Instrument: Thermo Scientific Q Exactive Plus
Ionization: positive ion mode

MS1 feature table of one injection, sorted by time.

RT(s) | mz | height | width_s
12 | 98.5119 | 3.4e6 | 2
13 | 113.9635 | 1.9e6 | 11
15 | 158.9612 | 1.9e6 | 11
18 | 98.5119 | 3.2e6 | 25
22 | 118.0860 | 2.8e6 | 4
27 | 118.0860 | 2.9e6 | 14
32 | 114.0912 | 2.5e6 | 20
37 | 277.4870 | 5.5e5 | 4
38 | 146.1651 | 1.5e6 | 7
39 | 228.6137 | 5.6e5 | 5
39 | 110.0064 | 4.0e6 | 3
39 | 124.0410 | 4.0e6 | 4
39 | 89.1073 | 3.5e6 | 4
39 | 218.1085 | 3.3e6 | 4
39 | 141.0507 | 3.1e6 | 4
39 | 425.9515 | 2.8e6 | 2
39 | 100.5475 | 2.0e6 | 4
39 | 309.9741 | 2.0e6 | 3
39 | 128.5193 | 1.6e6 | 4
39 | 140.5258 | 1.4e6 | 4
39 | 156.0140 | 1.4e6 | 4
39 | 95.5454 | 1.4e6 | 4
39 | 251.1600 | 1.3e6 | 4
39 | 401.9393 | 1.3e6 | 3
39 | 110.0129 | 1.3e6 | 4
39 | 145.7413 | 1.2e6 | 4
39 | 124.0242 | 1.2e6 | 4
39 | 187.0562 | 1.1e6 | 4
39 | 327.9848 | 8.5e5 | 3
39 | 468.9131 | 8.4e5 | 3
39 | 227.9840 | 8.0e5 | 3
39 | 104.0490 | 6.9e5 | 4
39 | 338.9702 | 6.8e5 | 3
39 | 240.9529 | 6.7e5 | 3
39 | 114.0217 | 6.7e5 | 3
39 | 120.0324 | 6.4e5 | 3
39 | 496.9080 | 6.2e5 | 3
39 | 164.0402 | 6.0e5 | 3
39 | 182.5899 | 5.7e5 | 2
39 | 97.4242 | 4.9e5 | 4
39 | 244.9468 | 4.6e5 | 4
39 | 103.5505 | 4.6e5 | 4
39 | 272.9418 | 4.6e5 | 4
40 | 423.9542 | 4.3e6 | 3
40 | 151.9496 | 4.1e6 | 4
40 | 105.0032 | 4.1e6 | 4
40 | 260.0101 | 3.9e6 | 4
40 | 263.9329 | 3.9e6 | 3
40 | 182.9620 | 3.9e6 | 4
40 | 268.9476 | 3.9e6 | 3
40 | 118.0347 | 3.7e6 | 4
40 | 286.9582 | 3.6e6 | 3
40 | 190.9791 | 3.3e6 | 4
40 | 283.0259 | 3.2e6 | 4
40 | 84.0376 | 2.9e6 | 4
40 | 424.9554 | 2.8e6 | 2
40 | 99.5310 | 2.5e6 | 2
40 | 265.9299 | 2.4e6 | 3
40 | 143.9968 | 2.4e6 | 3
40 | 400.9384 | 2.3e6 | 2
40 | 239.9664 | 2.3e6 | 3
40 | 147.0305 | 2.2e6 | 4
40 | 192.9761 | 2.0e6 | 4
40 | 216.9505 | 1.9e6 | 3
40 | 167.0127 | 1.9e6 | 3
40 | 257.9771 | 1.8e6 | 4
40 | 267.9284 | 1.8e6 | 2
40 | 110.0046 | 1.5e6 | 4
40 | 281.9434 | 1.4e6 | 3
40 | 304.9595 | 1.4e6 | 3
40 | 140.0274 | 1.4e6 | 2
40 | 245.9945 | 1.4e6 | 2
40 | 142.0348 | 1.4e6 | 4
40 | 105.9629 | 1.3e6 | 4
40 | 382.9274 | 1.3e6 | 3
40 | 337.9689 | 1.3e6 | 3
40 | 283.9406 | 1.3e6 | 2
40 | 355.9797 | 1.3e6 | 3
40 | 167.9632 | 1.2e6 | 5
40 | 402.9358 | 1.2e6 | 2
40 | 119.1178 | 1.2e6 | 4
40 | 194.9749 | 1.2e6 | 4
40 | 119.0138 | 9.7e5 | 3
40 | 306.9565 | 9.7e5 | 3
40 | 165.0508 | 9.7e5 | 2
40 | 81.5208 | 9.3e5 | 4
40 | 107.0007 | 9.1e5 | 2
40 | 171.0978 | 9.1e5 | 4
40 | 285.9388 | 8.9e5 | 2
40 | 339.9666 | 8.5e5 | 2
40 | 169.9601 | 8.5e5 | 4
40 | 383.9288 | 8.4e5 | 2
40 | 107.9598 | 8.3e5 | 3
40 | 314.9533 | 8.3e5 | 3
40 | 269.0106 | 8.2e5 | 2
40 | 310.9749 | 7.7e5 | 3
40 | 192.0616 | 7.6e5 | 4
40 | 124.0862 | 7.4e5 | 4
40 | 119.0356 | 7.3e5 | 4
40 | 106.0039 | 6.6e5 | 3
40 | 498.9063 | 6.4e5 | 2
40 | 311.9716 | 5.8e5 | 3
40 | 308.9548 | 5.6e5 | 3
40 | 93.0428 | 5.6e5 | 4
40 | 441.9654 | 5.4e5 | 2
40 | 110.0036 | 5.4e5 | 4
40 | 149.5973 | 5.4e5 | 4
40 | 121.9578 | 4.7e5 | 4
40 | 104.1198 | 4.6e5 | 3
41 | 235.1650 | 1.7e6 | 4
41 | 196.6049 | 8.0e5 | 3
41 | 145.1698 | 5.6e5 | 4
41 | 159.1491 | 4.7e5 | 3
41 | 127.1228 | 4.5e5 | 2
42 | 227.1076 | 2.8e6 | 3
42 | 218.1023 | 2.0e6 | 3
42 | 272.1421 | 2.0e6 | 4
42 | 116.5863 | 1.5e6 | 2
42 | 236.1129 | 1.0e6 | 2
42 | 221.1492 | 4.7e5 | 4
42 | 471.2178 | 4.1e6 | 3
42 | 146.0811 | 3.7e6 | 3
42 | 351.1758 | 3.7e6 | 3
42 | 115.0865 | 3.3e6 | 3
42 | 163.1076 | 2.8e6 | 3
42 | 161.1284 | 2.2e6 | 4
42 | 186.0816 | 2.1e6 | 3
42 | 217.0852 | 2.0e6 | 3
42 | 82.0653 | 1.9e6 | 3
42 | 262.1397 | 1.8e6 | 3
42 | 174.1182 | 1.4e6 | 2
42 | 160.0843 | 1.1e6 | 3
42 | 123.0784 | 1.0e6 | 3
42 | 389.1661 | 9.8e5 | 2
42 | 131.5735 | 8.9e5 | 3
42 | 279.1544 | 8.5e5 | 4
42 | 136.0756 | 8.3e5 | 3
42 | 190.1185 | 8.1e5 | 3
42 | 248.1603 | 7.2e5 | 4
42 | 189.1343 | 6.7e5 | 4
42 | 261.1557 | 6.4e5 | 3
42 | 227.1137 | 5.8e5 | 4
42 | 94.0650 | 5.6e5 | 3
42 | 93.0446 | 5.1e5 | 4
42 | 263.1599 | 4.9e5 | 6
42 | 97.0283 | 4.7e5 | 5
43 | 176.1162 | 4.3e6 | 5
43 | 169.0946 | 3.2e6 | 4
43 | 182.0923 | 2.7e6 | 5
43 | 158.0922 | 1.7e6 | 6
43 | 347.1211 | 1.3e6 | 3
43 | 337.1713 | 1.2e6 | 6
43 | 157.0740 | 1.2e6 | 3
43 | 168.0768 | 1.2e6 | 3
43 | 112.0868 | 8.9e5 | 13
43 | 171.0531 | 8.5e5 | 2
43 | 351.2122 | 7.8e5 | 3
43 | 182.1022 | 7.7e5 | 2
43 | 170.0921 | 7.4e5 | 4
44 | 207.0504 | 4.2e6 | 3
44 | 189.1596 | 1.9e6 | 4
44 | 349.2301 | 1.4e6 | 3
44 | 214.0713 | 5.4e5 | 4
44 | 84.9113 | 3.8e6 | 3
44 | 169.0973 | 2.4e6 | 4
44 | 86.9086 | 1.3e6 | 3
44 | 152.0705 | 1.0e6 | 4
44 | 357.1164 | 8.2e5 | 3
44 | 106.0756 | 6.8e5 | 3
45 | 151.6254 | 3.3e6 | 2
45 | 303.1548 | 2.3e6 | 3
45 | 319.1498 | 1.8e6 | 4
45 | 122.5862 | 1.8e6 | 5
45 | 278.9868 | 1.6e6 | 3
45 | 262.0322 | 1.3e6 | 2
45 | 343.0897 | 1.3e6 | 2
45 | 286.1394 | 1.1e6 | 9
45 | 99.5836 | 1.0e6 | 3
45 | 114.5888 | 1.0e6 | 4
45 | 243.0739 | 8.1e5 | 4
45 | 145.0971 | 8.0e5 | 6
45 | 143.5735 | 5.2e5 | 5
46 | 164.0551 | 4.1e6 | 3
46 | 167.0735 | 3.8e6 | 2
46 | 217.1546 | 2.8e6 | 3
46 | 187.0301 | 2.5e6 | 2
46 | 169.0581 | 2.2e6 | 2
46 | 87.0552 | 2.2e6 | 2
46 | 291.1295 | 2.2e6 | 4
46 | 224.1127 | 1.8e6 | 7
46 | 258.1446 | 1.7e6 | 2
46 | 172.0005 | 1.6e6 | 2
46 | 304.1499 | 1.6e6 | 8
46 | 323.1446 | 1.2e6 | 6
46 | 303.1658 | 1.2e6 | 3
46 | 177.1227 | 1.1e6 | 6
46 | 180.0865 | 1.1e6 | 6
46 | 150.0760 | 1.1e6 | 4
46 | 333.1653 | 1.1e6 | 5
46 | 248.0874 | 1.0e6 | 3
46 | 221.0767 | 9.6e5 | 3
46 | 273.1440 | 8.4e5 | 3
46 | 342.1393 | 4.9e5 | 4
46 | 243.0269 | 4.9e5 | 4
47 | 191.0660 | 4.2e6 | 3
47 | 132.0654 | 3.1e6 | 3
47 | 245.0801 | 2.6e6 | 2
47 | 223.9719 | 2.4e6 | 2
47 | 215.0692 | 2.3e6 | 2
47 | 262.1031 | 2.2e6 | 3
47 | 259.1398 | 2.0e6 | 4
47 | 101.0709 | 1.9e6 | 3
47 | 289.1503 | 1.8e6 | 4
47 | 177.1002 | 1.5e6 | 2
47 | 98.0599 | 1.3e6 | 6
47 | 91.0519 | 1.2e6 | 3
47 | 136.5894 | 1.0e6 | 4
47 | 121.0624 | 9.0e5 | 3
47 | 309.1287 | 8.9e5 | 3
47 | 288.0745 | 8.7e5 | 3
47 | 131.0460 | 8.3e5 | 6
47 | 293.0266 | 8.2e5 | 3
47 | 432.1706 | 8.1e5 | 3
47 | 194.1021 | 8.1e5 | 3
47 | 234.1082 | 7.2e5 | 4
47 | 250.0920 | 7.1e5 | 4
47 | 276.1551 | 6.1e5 | 5
47 | 300.0589 | 6.1e5 | 3
47 | 358.1008 | 5.8e5 | 4
47 | 317.1452 | 5.4e5 | 3
47 | 270.1003 | 3.5e6 | 2
47 | 266.1231 | 3.4e6 | 3
47 | 255.0971 | 3.1e6 | 3
47 | 346.1605 | 3.0e6 | 3
47 | 252.1075 | 2.9e6 | 3
47 | 149.0575 | 2.7e6 | 3
47 | 334.1604 | 2.0e6 | 6
47 | 204.0089 | 2.0e6 | 3
47 | 228.1341 | 1.7e6 | 3
47 | 282.1182 | 1.7e6 | 6
47 | 156.0419 | 1.3e6 | 3
47 | 462.1810 | 1.2e6 | 3
47 | 274.1508 | 1.1e6 | 2
47 | 243.1338 | 1.1e6 | 5
47 | 476.1604 | 9.3e5 | 3
47 | 160.0602 | 8.5e5 | 6
47 | 264.1187 | 8.4e5 | 3
47 | 543.1313 | 8.1e5 | 4
47 | 208.1178 | 7.1e5 | 4
47 | 314.1083 | 7.1e5 | 6
47 | 343.1241 | 5.9e5 | 3
47 | 652.2282 | 5.7e5 | 3
47 | 448.1654 | 5.7e5 | 3
47 | 286.1135 | 5.7e5 | 3
47 | 306.0935 | 5.4e5 | 5
47 | 240.0975 | 5.1e5 | 4
47 | 208.0813 | 5.0e5 | 3
48 | 301.1503 | 3.4e6 | 5
48 | 192.0864 | 3.3e6 | 3
48 | 320.1447 | 3.2e6 | 6
48 | 221.1131 | 2.9e6 | 3
48 | 233.0057 | 2.6e6 | 3
48 | 112.9997 | 1.9e6 | 7
48 | 178.0708 | 1.9e6 | 4
48 | 157.0607 | 1.9e6 | 2
48 | 198.0969 | 1.8e6 | 3
48 | 196.0946 | 1.7e6 | 3
48 | 145.0494 | 1.4e6 | 8
48 | 391.1819 | 1.3e6 | 3
48 | 187.0712 | 1.2e6 | 5
48 | 206.0657 | 7.7e5 | 8
48 | 434.2240 | 6.7e5 | 3
48 | 129.0657 | 6.6e5 | 3
48 | 438.1710 | 6.1e5 | 3
48 | 163.0599 | 6.0e5 | 3
48 | 284.0795 | 5.4e5 | 3
48 | 217.0817 | 5.4e5 | 3
49 | 310.1129 | 3.9e6 | 3
49 | 86.0601 | 3.1e6 | 4
49 | 190.1184 | 2.9e6 | 3
49 | 117.0675 | 2.9e6 | 2
49 | 384.1496 | 2.5e6 | 4
49 | 87.0440 | 2.0e6 | 4
49 | 296.0796 | 1.8e6 | 2
49 | 191.1024 | 1.4e6 | 6
49 | 127.0389 | 1.3e6 | 12
49 | 202.0707 | 9.7e5 | 7
49 | 113.5867 | 5.1e5 | 3
49 | 236.1489 | 3.4e6 | 3
49 | 144.0654 | 3.4e6 | 4
49 | 338.0829 | 2.8e6 | 2
49 | 287.1233 | 2.5e6 | 4
49 | 259.0922 | 1.8e6 | 3
49 | 201.0866 | 1.5e6 | 3
49 | 255.1449 | 1.3e6 | 9
49 | 96.0442 | 1.1e6 | 4
50 | 388.1932 | 4.0e6 | 2
50 | 216.0977 | 2.9e6 | 4
50 | 212.1026 | 2.8e6 | 2
50 | 95.0602 | 2.4e6 | 2
50 | 226.0820 | 2.0e6 | 3
50 | 168.0653 | 1.8e6 | 4
50 | 126.0547 | 1.3e6 | 4
50 | 238.0919 | 1.1e6 | 8
50 | 274.1029 | 1.1e6 | 5
50 | 258.0373 | 1.0e6 | 7
50 | 307.1494 | 9.5e5 | 6
50 | 202.1070 | 7.9e5 | 7
50 | 243.1449 | 7.5e5 | 6
50 | 273.1077 | 6.6e5 | 4
51 | 253.0928 | 4.2e6 | 4
51 | 321.1286 | 4.2e6 | 3
51 | 274.0918 | 4.1e6 | 3
51 | 218.1020 | 4.1e6 | 3
51 | 145.1395 | 3.9e6 | 2
51 | 258.1081 | 3.9e6 | 3
51 | 95.0489 | 3.6e6 | 2
51 | 188.0914 | 3.5e6 | 3
51 | 190.1071 | 3.4e6 | 3
51 | 203.0912 | 3.4e6 | 3
51 | 120.0903 | 3.2e6 | 3
51 | 459.2302 | 3.2e6 | 2
51 | 397.2186 | 3.1e6 | 2
51 | 97.0283 | 3.0e6 | 4
51 | 226.1184 | 2.9e6 | 3
51 | 168.1129 | 2.9e6 | 2
51 | 85.0284 | 2.9e6 | 7
51 | 292.1386 | 2.8e6 | 2
51 | 195.1125 | 2.8e6 | 2
51 | 190.0707 | 2.8e6 | 5
51 | 241.1543 | 2.8e6 | 2
51 | 351.1755 | 2.8e6 | 3
51 | 129.1019 | 2.8e6 | 3
51 | 210.0757 | 2.7e6 | 2
51 | 226.1072 | 2.7e6 | 2
51 | 497.1970 | 2.7e6 | 2
51 | 261.1442 | 2.6e6 | 3
51 | 294.1179 | 2.6e6 | 3
51 | 280.1383 | 2.6e6 | 4
51 | 192.0322 | 2.6e6 | 2
51 | 256.1286 | 2.5e6 | 2
51 | 172.0965 | 2.5e6 | 2
51 | 416.2245 | 2.5e6 | 3
51 | 160.1461 | 2.5e6 | 2
51 | 228.1057 | 2.4e6 | 2
51 | 221.1018 | 2.3e6 | 2
51 | 315.1771 | 2.2e6 | 2
51 | 184.0602 | 2.0e6 | 4
51 | 289.1389 | 2.0e6 | 3
51 | 418.1915 | 2.0e6 | 4
51 | 349.1346 | 1.9e6 | 3
51 | 318.1292 | 1.9e6 | 3
51 | 214.0819 | 1.8e6 | 5
51 | 386.1650 | 1.8e6 | 4
51 | 194.1173 | 1.8e6 | 2
51 | 102.0912 | 1.8e6 | 3
51 | 87.0262 | 1.8e6 | 2
51 | 292.1021 | 1.8e6 | 4
51 | 302.1340 | 1.7e6 | 3
51 | 290.1343 | 1.7e6 | 4
51 | 317.1705 | 1.7e6 | 2
51 | 259.1284 | 1.7e6 | 3
51 | 158.0921 | 1.6e6 | 3
51 | 138.0428 | 1.6e6 | 3
51 | 178.0531 | 1.6e6 | 2
51 | 383.1543 | 1.4e6 | 4
51 | 381.1862 | 1.4e6 | 2
51 | 145.0607 | 1.4e6 | 3
51 | 344.0907 | 1.4e6 | 2
51 | 232.1292 | 1.4e6 | 4
51 | 260.1964 | 1.4e6 | 4
51 | 185.0806 | 1.4e6 | 3
51 | 272.1236 | 1.4e6 | 4
51 | 196.0602 | 1.3e6 | 2
51 | 246.1448 | 1.3e6 | 2
51 | 220.1177 | 1.3e6 | 2
51 | 250.1282 | 1.3e6 | 2
51 | 172.0601 | 1.3e6 | 4
51 | 275.1234 | 1.3e6 | 3
51 | 170.0810 | 1.2e6 | 3
51 | 307.1859 | 1.2e6 | 2
51 | 303.1183 | 1.2e6 | 4
51 | 288.1186 | 1.2e6 | 3
51 | 248.1489 | 1.2e6 | 2
51 | 291.1547 | 1.1e6 | 4
51 | 234.0970 | 1.0e6 | 7
51 | 111.0439 | 1.0e6 | 2
51 | 157.0971 | 9.6e5 | 6
51 | 224.1278 | 9.5e5 | 6
51 | 99.0439 | 9.4e5 | 7
51 | 300.1185 | 9.1e5 | 2
51 | 256.0812 | 8.9e5 | 5
51 | 200.0913 | 8.5e5 | 4
51 | 407.1655 | 8.3e5 | 3
51 | 198.0758 | 8.2e5 | 4
51 | 81.0336 | 7.9e5 | 2
51 | 99.0551 | 7.2e5 | 5
51 | 263.1233 | 7.2e5 | 4
51 | 162.0551 | 2.4e6 | 4
52 | 224.0546 | 1.0e6 | 3
